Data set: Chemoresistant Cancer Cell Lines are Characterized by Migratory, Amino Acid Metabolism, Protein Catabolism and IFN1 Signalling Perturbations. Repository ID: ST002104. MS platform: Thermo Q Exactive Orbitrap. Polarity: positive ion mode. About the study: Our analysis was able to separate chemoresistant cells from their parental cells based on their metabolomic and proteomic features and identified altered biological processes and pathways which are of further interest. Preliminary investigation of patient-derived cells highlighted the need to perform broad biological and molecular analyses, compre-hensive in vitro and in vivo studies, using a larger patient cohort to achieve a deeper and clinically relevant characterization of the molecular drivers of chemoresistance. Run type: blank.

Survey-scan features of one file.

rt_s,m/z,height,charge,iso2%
164,326.8289,5.2e5,-,-
164,239.1275,4.4e5,-,-
164,86.0964,2.9e5,-,-
165,217.1072,3.8e5,-,-
166,146.9599,9.6e5,-,-
166,686.5696,5.4e5,-,-
166,233.8762,5.3e5,-,-
166,166.0861,4.9e5,-,-
166,227.6771,4.5e5,-,-
166,235.8733,4.3e5,-,-
166,119.0896,3.5e5,-,-
167,145.0296,1.2e6,-,-
167,227.1874,5.1e5,-,-
167,113.0709,4.5e5,-,-
168,144.9385,1.0e6,-,-
168,287.8150,5.3e5,-,-
168,146.0813,4.6e5,-,-
168,241.1547,4.3e5,-,-
169,256.0590,4.1e5,-,-
169,171.1488,3.5e5,-,-
169,388.2529,3.4e5,-,-
170,146.9681,1.2e6,-,-
170,326.8232,5.3e5,-,-
170,289.0972,4.0e5,-,-
170,144.9275,3.8e5,-,-
170,158.1539,3.6e5,-,-
170,277.1986,3.0e5,-,-
170,513.6738,3.8e5,-,-
170,194.1177,3.3e5,-,-
171,249.1848,5.9e5,-,-
171,100.1121,4.5e5,-,-
171,162.9844,4.0e5,-,-
171,194.0845,3.5e5,-,-
174,507.7099,5.5e5,-,-
174,340.2166,4.3e5,-,-
175,235.9323,3.6e5,-,-
177,424.7422,3.8e5,-,-
177,103.9505,3.5e5,-,-
178,235.9376,7.7e5,-,-
178,227.6772,5.3e5,-,-
178,233.9338,4.9e5,-,-
178,419.0568,4.7e5,-,-
178,592.6463,4.5e5,-,-
180,106.9570,4.0e5,-,-
180,103.9514,4.4e5,-,-
181,465.6788,5.1e5,-,-
181,194.1177,4.8e5,-,-
181,422.7444,4.0e5,-,-
182,147.0006,8.6e5,-,-
183,146.9681,1.1e6,-,-
183,235.8883,6.0e5,-,-
184,209.1647,6.4e5,-,-
186,663.4539,9.1e5,-,-
187,88.0756,4.4e5,-,-
187,144.1019,3.5e5,-,-
188,233.9389,6.8e5,-,-
188,708.5104,5.7e5,-,-
188,340.7388,4.8e5,-,-
188,513.6762,3.1e5,-,-
189,144.9386,1.1e6,-,-
189,146.9609,8.8e5,-,-
189,232.1906,6.0e5,-,-
189,90.0550,4.1e5,-,-
189,239.1277,3.7e5,-,-
189,113.0709,2.8e5,-,-
190,332.1213,4.0e5,-,-
190,227.6769,4.2e5,-,-
191,224.1281,5.5e5,-,-
191,326.8232,5.0e5,-,-
191,244.1907,4.9e5,-,-
191,682.5214,4.3e5,-,-
192,333.8111,5.6e5,-,-
192,130.0862,4.6e5,-,-
193,338.3416,6.8e5,-,-
193,324.8059,6.2e5,-,-
194,146.9335,6.2e5,-,-
194,228.1957,4.3e5,-,-
195,379.2381,5.4e5,-,-
195,304.2481,5.1e5,-,-
195,244.7903,3.4e5,-,-
196,146.9682,1.2e6,-,-
196,226.1800,5.9e5,-,-
196,594.6442,5.4e5,-,-
196,459.6869,4.2e5,-,-
196,289.0968,4.1e5,-,-
196,217.1070,3.4e5,-,-
197,326.8288,5.3e5,-,-
197,351.7518,5.2e5,-,-
197,168.0687,4.3e5,-,-
197,421.0541,3.7e5,-,-
198,507.7101,8.3e5,-,-
198,284.2949,5.9e5,-,-
198,392.2875,5.5e5,-,-
198,300.2032,3.5e5,-,-
198,86.0964,3.5e5,-,-
198,223.0962,3.1e5,-,-
199,144.9275,4.4e5,-,-
199,250.0508,3.8e5,-,-
200,331.7243,4.7e5,-,-
200,129.9580,2.9e5,-,-
201,172.1163,3.7e5,-,-
201,146.9606,7.6e5,-,-
202,600.4039,2.5e5,-,-
204,90.0914,4.6e5,-,-
204,296.2581,4.0e5,-,-
206,313.1755,4.5e5,-,-
207,144.9587,1.2e6,-,-
207,501.7152,6.6e5,-,-
208,239.1275,8.3e5,-,-
208,256.2634,7.5e5,-,-
208,295.1903,6.7e5,-,-
208,90.0550,5.1e5,-,-
208,227.6771,4.8e5,-,-
208,146.9565,4.4e5,-,-
209,103.9513,4.4e5,-,-
210,311.1852,8.7e5,-,-
210,151.0966,7.5e5,-,-
210,422.7442,5.5e5,-,-
210,329.8450,4.6e5,-,-
211,212.1057,4.5e5,-,-
211,331.2538,7.3e5,-,-
211,236.1129,7.3e5,-,-
211,771.5062,3.9e5,-,-
211,260.2219,2.7e5,-,-
212,279.1590,6.4e5,-,-
213,249.1847,6.4e5,-,-
213,147.0281,5.5e5,-,-
214,156.0767,7.0e5,-,-
214,702.4961,4.5e5,-,-
214,698.5427,3.6e5,-,-
215,682.5203,3.9e5,-,-
215,103.9505,3.7e5,-,-
216,686.5694,4.7e5,-,-
217,244.7900,4.1e5,-,-
217,92.0584,3.5e5,-,-
218,146.9621,1.0e6,-,-
218,287.8150,5.1e5,-,-
219,461.6846,8.4e5,-,-
219,171.1490,6.4e5,-,-
220,145.0302,1.0e6,-,-
220,186.1240,5.9e5,-,-
220,280.2636,4.6e5,-,-
220,130.0861,3.6e5,-,-
220,255.1592,3.6e5,-,-
221,233.8757,4.0e5,-,-
221,233.9390,9.0e5,-,-
221,158.1539,8.4e5,-,-
221,272.1857,6.1e5,-,-
221,224.1280,5.6e5,-,-
221,592.6442,4.3e5,-,-
225,269.0994,8.5e5,-,-
225,272.2216,6.6e5,-,-
225,214.1799,5.9e5,-,-
226,289.0970,5.2e5,-,-
226,86.0964,4.8e5,-,-
226,250.1184,4.1e5,-,-
227,146.9682,1.1e6,-,-
227,194.1178,5.4e5,-,-
228,258.2061,5.6e5,-,-
230,313.1759,3.6e5,-,-
231,217.1071,6.5e5,-,-
231,234.1336,5.7e5,-,-
231,233.9533,5.0e5,-,-
231,235.9519,4.7e5,-,-
231,200.1644,5.4e5,-,-
232,289.0968,4.9e5,-,-
232,422.7433,4.4e5,-,-
232,316.2844,3.0e5,-,-
233,203.1281,5.9e5,-,-
233,682.5199,4.3e5,-,-
233,256.0587,4.0e5,-,-
234,146.9637,8.3e5,-,-
234,279.1589,5.7e5,-,-
234,250.1182,5.0e5,-,-
235,326.8287,5.7e5,-,-
235,150.1124,5.6e5,-,-
235,186.1488,4.5e5,-,-
236,163.1327,5.3e5,-,-
236,424.7421,4.5e5,-,-
237,331.8131,3.8e5,-,-
238,230.1387,7.5e5,-,-
239,95.0604,5.9e5,-,-
239,166.0861,3.8e5,-,-
241,216.1958,5.0e5,-,-
241,133.1050,3.7e5,-,-
241,287.8146,3.8e5,-,-
242,146.9960,8.5e5,-,-
242,289.2485,7.1e5,-,-
242,100.1120,4.9e5,-,-
242,277.1988,4.5e5,-,-
242,771.5078,3.8e5,-,-
242,113.0709,3.1e5,-,-
243,266.1726,6.3e5,-,-
243,120.0654,5.7e5,-,-
243,249.1847,5.6e5,-,-
245,172.1163,4.4e5,-,-
245,456.3519,3.4e5,-,-
246,144.1047,4.8e5,-,-
247,172.1332,7.9e5,-,-
248,702.4960,5.1e5,-,-
